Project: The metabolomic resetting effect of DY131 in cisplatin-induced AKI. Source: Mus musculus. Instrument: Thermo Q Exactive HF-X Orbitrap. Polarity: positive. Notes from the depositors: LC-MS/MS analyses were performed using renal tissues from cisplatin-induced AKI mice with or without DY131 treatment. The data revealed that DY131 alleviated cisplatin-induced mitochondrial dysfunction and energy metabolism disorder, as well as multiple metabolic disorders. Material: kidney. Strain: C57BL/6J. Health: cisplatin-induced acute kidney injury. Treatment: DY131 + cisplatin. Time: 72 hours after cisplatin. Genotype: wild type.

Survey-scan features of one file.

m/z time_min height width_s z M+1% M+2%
630.6 0.57 8.4e5 4 1 36 -
394.3 0.57 8.4e5 3 - - -
648.6 0.57 7.2e5 4 1 57 -
226.2 0.57 5.0e5 4 - - -
265.3 0.57 4.6e5 3 - - -
536.5 0.58 8.5e6 3 1 37 -
144.1 0.58 7.3e6 4 1 6 -
280.3 0.58 3.2e6 4 1 20 -
256.3 0.58 1.7e6 4 1 17 -
172.1 0.58 1.2e6 7 - - -
438.4 0.58 1.1e6 3 1 22 -
352.3 0.58 6.7e5 5 - - -
109.1 0.58 4.9e5 4 - - -
296.3 0.60 6.5e6 4 1 18 -
294.2 0.60 1.6e6 3 - - -
279.2 0.60 1.1e6 5 - - -
386.3 0.61 1.4e7 4 1 10 -
884.5 0.61 9.3e6 4 1 57 -
146.1 0.61 5.2e6 3 1 7 -
228.2 0.61 4.0e6 3 - - -
361.3 0.61 3.0e6 4 - - -
180.1 0.61 2.7e6 6 - - -
867.5 0.61 2.7e6 3 - - -
838.6 0.61 1.5e6 4 - - -
91.1 0.61 8.3e5 4 - - -
118.1 0.61 8.2e5 3 - - -
86.1 0.61 6.2e5 4 - - -
198.1 0.61 5.6e5 3 - - -
337.3 0.63 1.6e7 4 - - -
339.3 0.63 7.3e6 4 1 23 -
577.5 0.63 7.1e6 3 1 43 -
288.3 0.63 6.4e6 4 1 21 -
316.3 0.63 2.7e6 3 - - -
132.1 0.63 1.5e6 4 - - -
603.5 0.63 1.2e6 4 - - -
208.2 0.63 8.2e5 3 - - -
601.5 0.63 4.8e5 4 - - -
203.1 0.63 4.4e5 5 - - -
792.6 0.64 9.2e7 5 1 48 17
818.6 0.64 2.7e7 4 1 50 19
816.6 0.64 1.1e7 4 1 49 -
834.6 0.64 1.0e7 5 1 54 -
832.6 0.64 8.1e6 4 1 48 -
790.6 0.64 6.9e6 4 1 46 -
184.1 0.64 1.2e6 5 - - -
102.1 0.64 1.0e6 4 1 13 -
806.6 0.66 6.8e7 5 1 50 29
810.6 0.66 1.4e7 4 1 46 16
830.6 0.66 6.7e6 5 1 61 -
768.6 0.66 6.3e6 5 1 48 18
766.6 0.66 4.5e6 5 1 42 -
774.5 0.66 1.8e6 5 1 35 25
764.6 0.66 1.6e6 6 1 49 -
778.6 0.66 1.3e6 5 1 41 -
748.5 0.66 1.1e6 8 1 59 -
750.5 0.66 7.8e5 7 - - -
772.5 0.66 7.7e5 4 - - -
773.5 0.66 6.2e5 4 - - -
782.6 0.67 2.8e7 8 1 48 -
780.5 0.67 1.9e6 10 - - -
752.6 0.67 4.3e5 12 - - -
145.0 0.72 2.4e6 4 - - -
147.0 0.72 1.0e6 6 - - -
884.5 0.73 5.2e5 4 1 61 -
385.3 0.74 3.0e6 6 1 34 -
337.3 0.79 3.1e6 5 1 22 -
122.1 0.79 3.0e6 10 - - -
339.3 0.79 1.4e6 5 1 23 -
128.1 0.80 4.3e5 15 - - -
104.1 0.82 1.9e6 4 - - -
173.1 0.83 8.1e5 5 1 11 -
212.2 0.83 4.2e5 4 - - -
134.1 0.85 1.0e6 4 - - -
90.1 0.87 1.6e6 4 - - -
175.1 0.87 1.1e6 5 - - -
194.1 0.91 6.3e5 5 - - -
108.1 0.94 9.3e6 12 1 5 -
125.1 0.94 4.4e6 14 - - -
330.3 0.94 4.3e5 5 - - -
316.3 0.96 8.5e5 3 - - -
288.3 0.99 2.6e6 4 - - -
134.1 1.00 5.6e6 5 1 7 -
785.6 1.00 4.2e6 17 - - -
744.6 1.00 1.6e6 18 1 46 -
746.6 1.00 8.6e5 16 - - -
96.0 1.00 5.6e5 4 - - -
123.1 1.02 4.9e8 5 1 7 -
758.6 1.02 2.2e7 15 1 45 -
760.6 1.02 8.0e6 15 1 39 11
164.1 1.02 3.7e6 5 1 10 -
787.6 1.02 2.8e6 16 - - -
119.1 1.02 1.8e6 5 - - -
854.6 1.02 1.4e6 7 1 55 -
122.7 1.02 1.3e6 4 - - -
274.3 1.02 1.2e6 4 - - -
80.0 1.02 1.1e6 5 - - -
120.1 1.03 1.4e6 5 - - -
575.5 1.03 4.4e5 4 - - -
816.6 1.05 4.1e6 13 1 55 -
577.5 1.05 1.4e6 6 1 42 -
246.2 1.05 8.7e5 13 1 26 -
87.1 1.05 7.6e5 6 - - -
747.6 1.05 4.8e5 10 - - -
818.6 1.06 1.1e7 9 1 55 21
834.6 1.06 4.9e6 18 1 49 -
734.6 1.06 3.4e6 14 1 47 12
830.6 1.06 3.0e6 35 1 49 -
130.1 1.06 1.7e6 4 - - -
774.5 1.06 1.3e6 37 1 54 -
732.6 1.06 1.3e6 13 1 48 -
792.6 1.08 3.2e7 39 1 48 18
832.6 1.08 3.4e6 17 1 51 -
790.6 1.08 2.5e6 34 - - -
772.5 1.08 5.3e5 33 - - -
837.6 1.15 5.5e5 67 - - -
87.1 1.21 6.2e5 9 - - -
111.1 1.23 1.0e7 42 - - -
110.1 1.24 8.8e5 39 - - -
112.1 1.30 5.7e5 40 - - -
97.0 1.32 4.5e5 71 - - -
724.5 1.35 9.6e5 54 - - -
147.1 1.35 8.9e5 7 - - -
282.3 1.41 4.7e6 5 1 18 -
300.3 1.41 3.5e6 5 1 19 -
83.1 1.41 4.2e5 71 - - -
153.1 1.42 1.6e6 7 1 19 -
280.3 1.45 3.2e6 5 1 20 -
476.3 1.48 4.2e5 11 1 29 -
161.1 1.51 6.2e5 8 1 10 -
250.1 1.54 3.6e6 9 1 10 -
298.1 1.59 3.9e6 11 1 12 -
136.1 1.59 1.3e6 12 - - -
756.6 1.60 4.5e5 15 - - -
520.3 1.60 4.4e5 12 1 29 -
87.1 1.70 7.4e5 11 - - -
564.4 1.74 5.8e5 9 1 28 -
724.5 1.91 1.0e6 33 1 47 -
812.6 1.91 8.7e5 38 - - -
608.4 1.92 5.7e5 13 - - -
246.2 1.95 9.1e5 19 1 13 -
765.5 2.00 4.8e5 36 - - -
781.6 2.03 5.8e5 24 - - -
652.4 2.07 6.4e5 12 1 33 -
785.6 2.21 3.4e6 69 - - -
145.0 2.24 1.2e6 10 - - -
696.4 2.24 4.8e5 14 - - -
786.6 2.25 6.2e6 46 1 47 20
745.6 2.25 8.7e5 44 - - -
740.5 2.27 1.8e6 45 1 44 -
757.6 2.28 5.0e5 20 - - -
87.1 2.33 6.0e5 7 - - -
789.6 2.33 4.6e5 21 - - -
744.6 2.34 1.9e6 41 - - -
756.6 2.34 1.0e6 41 - - -
758.6 2.36 2.6e7 34 - - -
742.5 2.36 7.1e5 34 - - -
379.2 2.41 5.8e5 13 1 14 -
760.6 2.42 1.2e7 34 1 38 11
759.6 2.42 1.1e7 35 - - -
732.6 2.42 2.0e6 27 1 44 -
746.6 2.42 1.0e6 35 1 45 -
734.6 2.50 1.0e7 23 1 43 11
150.1 2.50 4.3e5 5 - - -
706.5 2.51 5.7e5 20 1 44 -
401.3 2.54 7.5e5 12 - - -
136.1 2.57 5.0e5 26 - - -
87.1 2.59 7.4e5 22 - - -
137.0 2.59 4.7e5 8 - - -
204.1 2.60 6.8e5 12 1 13 -
101.1 2.60 4.8e5 63 - - -
181.0 2.62 8.4e5 22 - - -
385.3 2.63 9.4e5 10 1 28 -
170.1 2.63 4.4e5 8 - - -
368.4 2.65 6.5e5 7 1 28 -
864.6 2.66 6.8e5 6 1 68 -
816.6 2.68 1.4e7 5 1 54 -
878.6 2.68 1.3e6 5 1 59 25
423.3 2.68 9.1e5 10 - - -
366.3 2.68 4.4e5 7 - - -
854.6 2.69 4.5e6 4 1 56 22
814.6 2.69 3.7e6 7 - - -
774.5 2.71 6.6e6 5 1 49 -
772.5 2.71 2.2e6 6 1 51 -
818.6 2.72 3.2e7 6 1 52 21
790.6 2.72 6.2e6 9 1 49 -
750.5 2.72 3.0e6 6 1 43 -
752.6 2.72 1.9e6 6 1 42 -
834.6 2.74 1.5e7 5 1 49 -
832.6 2.74 1.1e7 6 1 54 -
748.5 2.74 4.1e6 7 1 43 -
810.6 2.75 2.5e7 6 1 47 -
830.6 2.75 9.6e6 6 1 48 -
724.5 2.75 4.3e6 7 1 39 -
792.6 2.77 1.1e8 5 1 48 16
806.6 2.78 1.3e8 4 1 50 22
804.5 2.78 2.8e6 4 - - -
778.6 2.78 2.4e6 4 1 48 -
782.6 2.80 8.2e7 5 1 47 -
768.6 2.80 1.3e7 5 1 49 23
780.5 2.80 5.6e6 5 1 50 -
445.3 2.80 5.6e5 8 - - -
766.5 2.81 1.0e7 4 1 54 -
836.6 2.81 3.8e6 9 1 52 -
726.5 2.81 1.2e6 6 1 44 -
625.5 2.81 9.2e5 5 - - -
627.5 2.81 8.6e5 6 - - -
487.3 2.81 4.3e5 9 - - -
784.6 2.83 4.5e7 5 1 47 -
786.6 2.83 3.7e7 5 1 44 18
764.5 2.83 5.3e6 7 1 51 -
740.5 2.84 9.0e6 4 1 51 -
772.6 2.84 1.2e6 4 1 44 -
599.5 2.84 9.8e5 4 1 35 30
700.5 2.84 5.9e5 4 - - -
760.6 2.86 6.0e7 5 1 38 11
744.6 2.86 1.1e7 5 1 42 -
746.6 2.86 5.5e6 6 1 42 -
756.6 2.86 4.9e6 6 1 56 -
754.5 2.86 7.2e5 8 - - -
758.6 2.87 1.4e8 5 1 46 -
184.1 2.87 1.8e6 13 - - -
467.3 2.87 6.0e5 8 - - -
732.6 2.88 1.3e7 4 1 46 -
742.5 2.88 3.7e6 5 1 43 -
702.5 2.88 8.3e5 8 1 39 -
734.6 2.90 7.5e7 4 1 45 10
730.5 2.90 3.0e6 4 1 43 -
718.6 2.90 1.4e6 6 1 46 -
716.5 2.91 4.0e6 4 1 42 -
720.6 2.91 2.1e6 5 1 45 -
704.5 2.91 5.7e5 6 - - -
575.5 2.91 4.4e5 5 - - -
706.5 2.93 5.1e6 4 1 40 -
692.6 2.93 6.8e5 4 1 42 -
257.1 2.94 2.2e6 4 1 14 -
113.0 2.94 1.4e6 3 - - -
111.1 2.96 3.9e6 11 - - -
122.1 2.96 8.0e5 12 - - -
222.1 2.97 1.0e6 10 1 9 -
165.1 2.97 6.1e5 9 - - -
181.0 2.99 2.4e6 11 - - -
866.6 3.03 2.3e6 5 1 49 17
175.0 3.06 2.0e6 7 - - -
119.0 3.06 1.9e6 6 - - -
137.0 3.08 9.2e8 7 1 5 -
273.1 3.08 2.3e7 5 1 10 -
250.1 3.08 1.0e7 5 1 7 -
404.1 3.08 3.6e6 7 - - -
136.6 3.08 2.6e6 4 - - -
110.0 3.08 1.8e6 7 - - -
295.1 3.08 1.1e6 6 - - -
227.1 3.08 8.6e5 4 - - -
94.0 3.08 6.0e5 7 - - -
114.1 3.09 9.6e7 6 1 4 -
178.1 3.09 6.2e6 8 1 13 -
159.0 3.09 5.8e6 6 - - -
224.0 3.09 1.5e6 5 - - -
200.1 3.09 9.5e5 7 - - -
268.1 3.11 1.9e8 6 1 11 1
136.1 3.12 4.7e7 7 - - -
405.1 3.12 5.9e5 5 - - -
709.1 3.14 9.6e5 6 - - -
717.1 3.15 8.4e5 7 - - -
711.1 3.17 1.6e6 7 - - -
113.0 3.17 6.9e5 5 - - -
713.1 3.18 2.0e6 7 - - -
715.1 3.18 1.5e6 7 - - -
198.0 3.18 6.5e5 9 - - -
188.1 3.20 6.3e5 6 - - -
338.0 3.20 4.4e5 6 - - -
240.1 3.21 6.9e5 4 - - -
251.1 3.23 1.1e6 5 1 13 -
239.1 3.23 4.9e5 5 - - -
331.2 3.24 3.7e6 5 1 15 -
123.1 3.27 2.0e6 39 - - -
456.4 3.29 5.0e5 5 1 34 -
472.3 3.30 1.4e6 4 1 29 11
145.0 3.30 5.6e5 30 1 5 -
703.6 3.32 1.9e7 7 1 42 -
701.6 3.32 9.8e6 7 1 42 -
226.1 3.32 1.3e6 5 1 11 -
112.1 3.32 7.9e5 6 - - -
454.4 3.32 4.5e5 5 - - -
87.1 3.32 4.4e5 22 - - -
448.3 3.33 5.6e6 5 1 28 -
181.0 3.33 4.3e6 21 1 7 2
128.1 3.33 3.9e6 10 1 8 -
222.1 3.33 1.7e6 21 1 8 -
122.1 3.33 6.8e5 16 - - -
689.6 3.33 4.4e5 6 1 28 -
426.4 3.35 4.9e6 5 1 27 -
428.4 3.35 3.7e6 5 1 29 -
165.1 3.35 1.2e6 22 - - -
206.1 3.35 4.4e5 22 - - -
317.2 3.36 8.0e5 5 - - -
175.1 3.36 6.3e5 4 - - -
446.3 3.36 5.7e5 6 - - -
811.7 3.38 7.5e6 5 1 51 -
813.7 3.38 5.0e6 5 1 48 14
424.3 3.38 4.4e6 4 1 29 -
799.7 3.38 5.1e5 5 1 62 -
315.2 3.38 5.0e5 5 - - -
400.3 3.39 5.5e6 5 1 24 -
785.6 3.39 2.9e6 5 1 49 25
324.1 3.39 5.5e5 7 1 14 -
198.1 3.39 4.9e5 5 - - -
398.3 3.41 8.5e5 5 - - -
166.1 3.43 3.2e6 5 - - -
164.1 3.43 2.7e6 5 - - -
757.6 3.43 7.6e5 4 - - -
759.6 3.43 5.0e5 5 - - -
731.6 3.46 1.4e6 4 1 44 -
190.0 3.46 1.3e6 4 1 11 -
729.6 3.46 1.3e6 5 1 47 -
196.1 3.46 6.8e5 5 - - -
372.3 3.47 8.8e5 4 1 21 -
703.6 3.49 8.0e7 5 1 43 9
701.6 3.49 4.0e7 5 1 45 -
184.1 3.49 5.8e6 5 1 4 -
725.6 3.49 7.9e5 5 1 46 -
391.8 3.49 6.7e5 4 - - -
723.5 3.49 4.7e5 5 1 41 -
689.6 3.50 1.7e6 4 1 43 -
142.0 3.52 3.3e6 5 - - -
160.1 3.52 1.4e6 4 - - -
675.5 3.52 8.9e5 4 1 48 -
124.0 3.52 7.5e5 5 - - -
860.6 3.52 6.0e5 4 1 47 -
540.3 3.52 4.6e5 14 1 15 -
568.3 3.55 1.3e7 5 1 33 7
506.4 3.55 2.0e6 5 1 28 27
544.3 3.56 1.3e7 5 1 32 7
128.1 3.58 3.9e6 8 - - -
504.3 3.58 8.2e5 4 - - -
562.3 3.58 4.7e5 18 - - -
627.5 3.59 9.4e6 5 1 44 11
480.3 3.59 3.8e6 5 1 23 -
904.6 3.59 2.9e6 5 1 53 18
625.5 3.59 1.9e6 5 1 48 -
887.6 3.59 1.6e6 5 1 51 16
651.5 3.59 1.4e6 5 1 43 -
902.6 3.59 6.8e5 5 1 55 -
542.3 3.59 5.5e5 5 - - -
928.6 3.59 5.4e5 5 1 63 19
580.4 3.59 4.7e5 5 - - -
520.3 3.61 2.6e7 4 1 28 -
496.3 3.61 2.1e7 3 - - -
623.5 3.61 1.8e6 4 1 47 -
466.3 3.61 1.2e6 5 1 26 -
900.6 3.61 5.4e5 4 - - -
464.3 3.62 2.6e6 5 1 26 -
599.5 3.62 1.9e6 5 1 44 -
552.4 3.62 8.1e5 4 - - -
876.6 3.62 6.0e5 4 1 35 23
502.3 3.64 3.9e6 5 1 29 -
361.3 3.64 1.2e6 5 1 29 -
550.4 3.64 9.5e5 4 - - -
812.5 3.65 6.2e6 6 1 46 13
538.4 3.65 1.3e6 5 1 30 -
836.5 3.65 1.2e6 6 1 52 25
462.3 3.65 8.2e5 4 - - -
810.5 3.65 8.2e5 6 1 48 -
438.3 3.67 2.8e6 4 1 26 -
601.5 3.67 5.1e5 9 - - -
651.5 3.67 4.5e5 4 - - -
524.4 3.68 1.2e8 4 1 17 5
546.4 3.68 8.9e5 4 - - -
603.5 3.68 6.2e5 8 1 54 -
522.4 3.70 2.2e7 4 1 28 -
510.4 3.70 4.5e6 4 1 27 -
784.5 3.70 2.4e6 5 1 51 18
606.4 3.70 1.4e6 14 - - -
584.4 3.70 8.5e5 13 - - -
1019.7 3.70 7.5e5 4 1 49 -
808.5 3.70 6.4e5 7 1 52 -
584.9 3.70 5.1e5 14 - - -
520.3 3.71 1.3e7 4 - - -
442.4 3.71 1.4e6 4 1 31 -
788.5 3.71 1.0e6 6 1 36 -
575.5 3.71 7.2e5 6 1 33 -
444.4 3.71 6.3e5 4 - - -
790.6 3.71 4.5e5 6 1 44 -
496.3 3.73 1.9e8 4 1 27 5
991.7 3.73 3.7e6 4 1 47 -
534.3 3.73 6.8e5 4 - - -
104.1 3.73 6.4e5 30 - - -
508.4 3.74 4.8e6 5 1 32 -
518.3 3.74 1.6e6 4 - - -
146.1 3.76 2.6e6 5 - - -
628.4 3.76 2.5e6 10 - - -
502.3 3.76 2.4e6 4 - - -
628.9 3.76 1.5e6 11 - - -
440.3 3.76 1.4e6 4 - - -
494.3 3.76 1.3e6 5 1 30 -
606.9 3.76 8.1e5 14 - - -
607.4 3.76 4.3e5 13 - - -
216.1 3.77 1.3e6 4 - - -
341.3 3.77 5.0e5 5 - - -
339.3 3.77 4.3e5 4 - - -
482.4 3.79 4.8e7 4 1 25 4
